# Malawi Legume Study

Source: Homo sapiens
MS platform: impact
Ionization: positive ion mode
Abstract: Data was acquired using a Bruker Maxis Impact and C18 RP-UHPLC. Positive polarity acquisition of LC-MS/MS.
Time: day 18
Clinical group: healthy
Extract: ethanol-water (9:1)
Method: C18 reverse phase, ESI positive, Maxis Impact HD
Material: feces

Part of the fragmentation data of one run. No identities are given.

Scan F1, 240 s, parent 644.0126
s over 20%: 644.011
m 5 to 20%: 641.503	178.056	622.030	560.129	177.053	633.296	174.079	540.006	199.094	476.023	589.389	119.080	380.303	111.006	229.125	507.145	574.478

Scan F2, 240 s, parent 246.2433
s over 20%: 246.244
m 5 to 20%: 184.811	243.115	215.116	202.143	224.127	176.892	84.958	163.096	163.148	222.942	183.060	230.962

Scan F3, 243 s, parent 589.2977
s over 20%: 589.302	343.167	587.287	464.215	344.172	465.226	462.207	333.183	467.237	133.088	348.210	346.198	466.238	586.045
m 5 to 20%: 406.215	284.860	421.246	177.109

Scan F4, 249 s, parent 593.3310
s over 20%: 593.327	343.162	591.315	590.315	344.172
m 5 to 20%: 466.235	467.245	431.283	207.056	299.142	277.098	352.182	458.768	573.331	335.187	489.045	542.516	544.782

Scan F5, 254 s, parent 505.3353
s over 20%: 505.336
m 5 to 20%: 502.122	133.086	278.986	503.325	177.113	470.391	276.927	235.113	448.109	463.239	124.082	146.093	447.261	342.083	326.918	161.047	157.106

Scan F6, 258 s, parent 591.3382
s over 20%: 133.086	177.111	89.060	124.081	102.068	343.163	87.045	155.100	146.092	144.078	188.104
m 5 to 20%: 221.140	166.090	80.055	589.308	232.132	243.150	90.062

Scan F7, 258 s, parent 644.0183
s over 20%: 644.010
m 5 to 20%: 558.001	597.156	606.016	361.046	583.999	610.179	133.091	364.149	238.040	554.561	218.103	539.981	578.958	135.081	152.061	346.908	447.030

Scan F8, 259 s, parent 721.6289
s over 20%: 133.087	177.115	89.059	343.169	221.139	591.315	243.154	124.074	168.109	175.094
m 5 to 20%: 344.167	155.098	102.068	432.165	190.119	117.088	533.223	714.890

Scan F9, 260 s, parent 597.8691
s over 20%: 133.085	89.059	177.114	199.125	221.136	124.080	146.094	102.067	155.101
m 5 to 20%: 190.117	168.107	87.043	166.092	299.139	210.113	80.054	265.149	327.209

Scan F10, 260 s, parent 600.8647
s over 20%: 133.086	177.113	89.059	146.094	102.067	124.081	87.043	155.098	80.053
m 5 to 20%: 166.094	190.120	199.126	210.116	254.147	188.105	243.155	144.078	556.970

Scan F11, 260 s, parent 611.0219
s over 20%: 133.086	89.059	177.112	146.094	80.054	124.080	221.138	102.069
m 5 to 20%: 243.154	199.124	155.099	168.109	166.090	117.090	190.119	265.167	353.219	193.115

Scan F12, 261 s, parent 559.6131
s over 20%: 89.059	133.085	124.082	177.110	155.100	102.068	166.089	146.095
m 5 to 20%: 219.125	80.055	177.056	235.796	188.104	190.125	221.131	175.098	123.970	117.090

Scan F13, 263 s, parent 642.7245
s over 20%: 89.059	177.112	80.054	124.079	133.088	146.094	221.135	317.198	415.249	144.078	219.114	602.020	166.094	640.146	579.315
m 5 to 20%: 102.063	204.773	294.839

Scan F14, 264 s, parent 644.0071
s over 20%: 644.013
m 5 to 20%: 641.510	133.084	166.089	425.235	168.104	641.021	146.095	124.080	131.068	177.116	229.082	320.167	212.137	280.154	297.168	178.063	397.237

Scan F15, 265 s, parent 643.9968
s over 20%: 89.062	641.007	157.090	214.883	602.034	482.266	641.504	198.014	146.095	342.148	567.045	177.051	157.016	267.047	249.078	360.996	249.913	331.022

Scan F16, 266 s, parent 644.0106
s over 20%: 644.013
m 5 to 20%: 89.058	562.992	473.991	102.067	133.093	618.161	165.087	325.075	188.103	564.184	602.004	89.041	532.543	583.527	614.715	641.001	497.131

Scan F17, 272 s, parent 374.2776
s over 20%: 355.264	356.267
m 5 to 20%: 239.181	374.276	245.153	199.149	213.164	337.252	159.117
w up to 5%: 145.101	357.270	254.202	273.185	185.133	227.180	133.102	255.208	147.116

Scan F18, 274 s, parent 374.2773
s over 20%: 355.263	356.268
m 5 to 20%: 374.278	239.179	245.154	337.252	254.205
w up to 5%: 159.118	145.100	213.165	357.267	199.149	147.118	255.209	157.102	185.132	259.166	214.165

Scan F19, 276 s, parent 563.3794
s over 20%: 383.361	89.059	403.076	305.821	389.255	316.880	320.095	417.043	446.087	455.011	521.082	255.089	419.371	438.832	335.079	369.188	381.084	541.055

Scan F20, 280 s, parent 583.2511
s over 20%: 583.258	297.120	299.144	298.130
m 5 to 20%: 279.121	209.108	558.012	300.142	197.077	277.093	330.150	284.215	555.241	269.122	437.179	513.214	352.259	317.996

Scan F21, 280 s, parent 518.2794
s over 20%: 467.268	431.246	413.240	495.265	449.259	468.270
m 5 to 20%: 496.266	432.252	395.226	469.279	450.256	396.228	497.271	414.238	479.267	490.283
w up to 5%: 415.236	431.205

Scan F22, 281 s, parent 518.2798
s over 20%: 467.267	413.239	495.264	449.260	431.247	468.277	395.223
m 5 to 20%: 450.268	432.254	401.339	485.275	496.254	496.298	402.351	463.291	414.244	433.970	415.217

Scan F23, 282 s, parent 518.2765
s over 20%: 467.270	495.264	449.262	468.267	431.249
m 5 to 20%: 413.230	395.231	478.991	482.304	432.269	401.341	464.208	336.706	450.242	516.322	121.103	281.085	379.193

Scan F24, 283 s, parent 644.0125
s over 20%: 644.010
m 5 to 20%: 362.232	355.215	583.184	640.968	641.144	353.158	117.069	229.060	457.057	518.197	570.668	429.100	499.097	535.181	397.268	484.663	523.729

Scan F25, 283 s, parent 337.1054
s over 20%: 337.108
m 5 to 20%: 283.101	206.925	240.052	243.090	170.855	326.903	124.069	223.067	307.134
w up to 5%: 312.281	303.042	334.115	131.003	313.175

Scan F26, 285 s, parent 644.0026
s over 20%: 644.009
m 5 to 20%: 641.495	251.006	641.017	293.018	302.111	322.893	507.072	611.704	273.925	292.079	481.001	381.242	543.242	641.989	193.043	542.615	563.012

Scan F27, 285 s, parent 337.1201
s over 20%: 199.155	246.155	273.091	307.090	329.187	134.052	136.004	220.999	314.992	84.956	233.154	333.141	250.897	335.224	315.663	320.233	235.046	243.197

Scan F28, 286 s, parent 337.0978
s over 20%: 335.217	235.992	322.059	331.877	227.148	299.889	303.174	216.088	109.097	213.129	277.141	86.095	295.203	250.103	226.108	331.207	119.072	267.915

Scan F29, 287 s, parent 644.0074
s over 20%: 644.012
m 5 to 20%: 519.219	436.684	219.025	286.126	558.989	476.811	186.094	269.094	403.198	541.415	581.767	600.386	620.050	340.778	640.979	123.037	136.918

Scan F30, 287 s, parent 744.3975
s over 20%: 352.102	208.057	334.097	190.049	162.057	127.040	353.108
m 5 to 20%: 726.378	163.059	406.952	335.091	711.605	192.054	404.996	721.636	337.104	336.103	210.116
